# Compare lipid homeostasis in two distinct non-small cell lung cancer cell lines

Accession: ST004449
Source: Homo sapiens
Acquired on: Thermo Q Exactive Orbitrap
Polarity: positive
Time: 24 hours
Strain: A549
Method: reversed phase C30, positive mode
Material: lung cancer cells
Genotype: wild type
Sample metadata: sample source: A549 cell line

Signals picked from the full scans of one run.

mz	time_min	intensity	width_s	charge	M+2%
1041.9277	29.65	2.0e5	23	-	-
577.9494	29.65	2.0e5	8	-	-
366.3728	29.67	1.2e6	678	-	-
646.6324	29.67	3.6e5	22	-	-
998.9223	29.67	2.8e5	12	-	-
776.6849	29.67	2.6e5	80	-	-
269.1381	29.67	2.1e5	69	-	-
940.8514	29.68	7.8e5	331	-	-
533.2303	29.68	2.0e5	27	-	-
537.5061	29.70	3.5e5	7	-	-
616.4625	29.70	3.1e5	20	-	-
740.7274	29.71	2.9e5	7	-	-
1311.1886	29.71	2.5e5	24	-	-
452.2429	29.71	2.1e5	22	-	-
736.5434	29.71	1.8e5	20	-	-
773.7311	29.72	2.2e5	39	-	-
847.6544	29.72	2.2e5	32	-	-
694.4962	29.72	2.0e5	25	-	-
462.3062	29.74	5.1e5	86	-	-
695.6442	29.74	3.9e5	16	1	-
648.6476	29.74	3.8e5	15	-	-
495.2742	29.74	3.7e5	8	-	-
710.5171	29.74	2.4e5	20	-	-
938.6988	29.74	2.3e5	14	-	-
712.6418	29.74	2.3e5	19	-	-
1027.9598	29.74	2.2e5	8	-	-
815.7793	29.74	2.0e5	18	-	-
996.9140	29.75	2.9e5	8	-	-
719.6747	29.77	2.0e5	11	-	-
430.3889	29.77	1.9e5	47	-	-
330.1625	29.78	2.3e5	30	-	-
813.7169	29.78	2.0e5	23	-	-
635.9901	29.78	1.9e5	8	-	-
525.4699	29.80	2.5e5	91	-	-
650.6639	29.82	9.0e5	569	-	-
949.9177	29.82	3.2e5	95	-	-
519.9074	29.82	2.3e5	8	-	-
437.3455	29.82	1.9e5	4	-	-
457.2413	29.82	1.9e5	63	-	-
795.7078	29.84	2.7e5	7	-	-
788.7231	29.85	3.4e5	249	-	-
674.5052	29.85	2.7e5	33	-	-
695.6942	29.85	2.2e5	52	-	-
344.2275	29.85	1.9e5	14	-	-
655.5779	29.85	1.9e5	9	-	-
283.1750	29.85	1.8e5	28	-	-
577.4475	29.87	3.1e5	12	-	-
606.4682	29.87	3.1e5	26	-	-
439.2308	29.87	2.7e5	18	-	-
919.8806	29.87	2.1e5	14	-	-
719.6225	29.89	8.8e5	337	-	-
719.6752	29.91	1.9e5	13	-	-
812.7064	29.91	1.8e5	10	-	-
755.7420	29.92	3.0e5	42	-	-
763.7039	29.92	2.8e5	30	-	-
272.2232	29.92	2.6e5	31	-	-
647.6434	29.94	7.4e5	7	-	-
554.3479	29.95	2.4e5	64	-	-
897.6550	29.95	2.3e5	23	-	-
723.5333	29.95	1.8e5	4	-	-
490.3841	29.96	2.7e5	10	-	-
905.6989	29.96	2.4e5	42	-	-
998.9215	29.98	2.1e5	14	-	-
651.6668	29.99	2.5e5	43	-	-
223.0635	29.99	2.5e5	15	-	-
433.3305	30.01	2.7e5	34	-	-
1311.1906	30.02	2.2e5	6	-	-
709.6126	30.02	2.1e5	11	-	-
815.7793	30.04	2.4e5	16	-	-
773.6918	30.04	2.2e5	73	-	-
922.7037	30.08	2.6e5	34	-	-
1246.1614	30.11	2.3e5	14	-	-
966.8681	30.12	4.5e5	14	-	-
802.7026	30.12	2.8e5	47	-	-
786.7083	30.12	2.2e5	9	-	-
790.5859	30.13	2.0e5	6	-	-
919.8800	30.13	1.9e5	6	-	-
427.2088	30.15	2.3e5	49	-	-
694.4964	30.15	2.0e5	18	-	-
235.0672	30.16	2.7e5	22	-	-
813.7165	30.16	2.2e5	28	-	-
424.2115	30.16	2.0e5	91	-	-
367.2687	30.16	1.8e5	29	-	-
577.4474	30.18	2.7e5	11	2	-
452.2429	30.18	2.5e5	10	-	-
716.6385	30.18	1.9e5	9	-	-
679.6701	30.19	2.2e5	25	-	-
391.2840	30.20	1.2e6	530	-	-
645.6281	30.20	8.1e5	16	-	-
710.6853	30.20	6.6e5	75	-	-
962.7354	30.20	2.6e5	47	-	-
801.7262	30.20	2.3e5	64	-	-
710.5173	30.20	2.1e5	30	-	-
739.7470	30.20	2.0e5	15	-	-
371.1007	30.20	1.9e5	14	-	-
635.4887	30.22	3.0e5	14	-	-
996.9140	30.22	2.8e5	69	-	-
331.2165	30.22	2.4e5	10	-	-
330.1624	30.22	2.4e5	8	-	-
735.6717	30.22	2.1e5	8	-	-
548.9283	30.23	2.1e5	11	-	-
757.6977	30.23	1.9e5	18	-	-
606.9701	30.23	1.8e5	5	-	-
339.3449	30.25	6.3e5	63	-	-
730.5703	30.26	3.8e5	5	-	-
814.7755	30.26	3.7e5	60	-	-
356.2276	30.26	3.0e5	17	-	-
786.7439	30.26	2.6e5	18	-	-
437.3455	30.26	2.4e5	24	-	-
998.9219	30.26	2.4e5	23	-	-
722.5275	30.26	2.3e5	25	-	-
440.3576	30.28	2.0e5	41	-	-
326.2618	30.28	2.0e5	14	-	-
402.3364	30.29	4.0e5	15	-	-
719.6746	30.29	2.0e5	6	-	-
497.4385	30.29	1.9e5	10	-	-
995.9111	30.30	4.2e5	12	-	-
697.5876	30.30	2.5e5	9	-	-
1246.1629	30.30	2.4e5	8	-	-
711.6398	30.32	4.0e5	10	-	-
509.4748	30.32	3.9e5	18	-	-
519.4053	30.32	2.7e5	17	2	-
490.3846	30.32	2.1e5	34	-	-
938.6983	30.32	2.0e5	23	-	-
553.5014	30.32	2.0e5	17	-	-
716.6913	30.33	2.9e5	19	-	-
690.6412	30.33	2.1e5	40	-	-
388.2198	30.33	1.8e5	7	-	-
293.1744	30.35	3.5e5	12	-	-
556.4048	30.35	1.8e5	14	-	-
709.6131	30.36	1.9e5	15	-	-
786.7444	30.37	3.0e5	58	-	-
1312.1923	30.37	2.2e5	36	-	-
1008.9619	30.37	2.1e5	17	-	-
922.7039	30.39	2.3e5	19	-	-
673.5291	30.39	2.1e5	26	-	-
444.2803	30.40	1.8e5	30	-	-
539.3120	30.42	2.5e5	66	-	-
635.4888	30.43	2.8e5	12	-	-
492.4045	30.43	2.5e5	23	-	-
812.7051	30.43	2.4e5	7	-	-
791.7343	30.43	2.4e5	14	-	-
439.2112	30.43	2.2e5	9	-	-
651.6405	30.43	2.1e5	92	-	-
533.2299	30.43	2.0e5	32	-	-
722.5266	30.49	2.4e5	26	-	-
897.6546	30.49	2.3e5	38	-	-
919.8805	30.49	2.2e5	25	-	-
724.7298	30.50	2.6e5	8	-	-
674.6194	30.50	2.3e5	19	-	-
757.6972	30.50	2.1e5	26	-	-
789.7271	30.50	2.1e5	8	-	-
732.5465	30.52	2.1e5	5	-	-
442.3010	30.52	2.0e5	14	-	-
1311.1903	30.53	2.9e5	12	-	-
225.1960	30.54	6.2e5	278	-	-
509.4747	30.54	3.9e5	15	-	-
664.5099	30.54	2.7e5	13	-	-
408.3104	30.54	2.6e5	18	-	-
577.4473	30.54	2.1e5	20	-	-
362.2252	30.56	7.0e5	434	-	-
387.2163	30.56	5.2e5	369	-	-
614.4834	30.57	4.7e5	14	1	-
770.7147	30.57	2.7e5	16	-	-
613.5665	30.57	2.6e5	9	-	-
404.3521	30.57	2.5e5	114	-	-
443.1828	30.57	2.2e5	28	-	-
799.7383	30.57	1.9e5	10	-	-
847.6545	30.59	2.6e5	53	-	-
312.2529	30.59	2.0e5	42	-	-
764.6775	30.60	2.5e5	19	-	-
712.6414	30.60	1.8e5	8	-	-
408.2857	30.61	2.1e5	9	-	-
777.7196	30.63	2.6e5	11	-	-
773.7307	30.63	2.2e5	43	-	-
812.7061	30.63	2.1e5	9	-	-
680.4807	30.66	3.5e5	22	-	-
492.4046	30.66	2.1e5	63	-	-
674.5915	30.67	2.9e5	76	-	-
651.6666	30.67	2.6e5	41	-	-
606.9707	30.67	2.1e5	8	-	-
1000.8734	30.68	3.1e5	80	-	-
694.4963	30.68	2.6e5	36	-	-
851.6202	30.68	2.5e5	6	-	-
438.2273	30.70	8.1e5	335	-	-
1014.9148	30.71	5.0e5	26	-	-
730.5706	30.73	4.4e5	20	-	-
673.5292	30.73	2.5e5	31	-	-
998.9238	30.73	2.2e5	8	-	-
404.2442	30.73	2.1e5	15	-	-
1007.8629	30.73	1.9e5	11	-	-
420.2960	30.76	8.0e5	430	-	-
724.7301	30.76	2.7e5	51	-	-
635.4889	30.76	2.6e5	31	-	-
695.6942	30.76	2.5e5	87	-	-
919.8800	30.76	2.0e5	22	-	-
232.0965	30.76	1.9e5	21	-	-
325.3099	30.77	8.3e5	399	-	-
1247.1673	30.78	1.9e5	8	-	-
554.3481	30.80	2.7e5	12	-	-
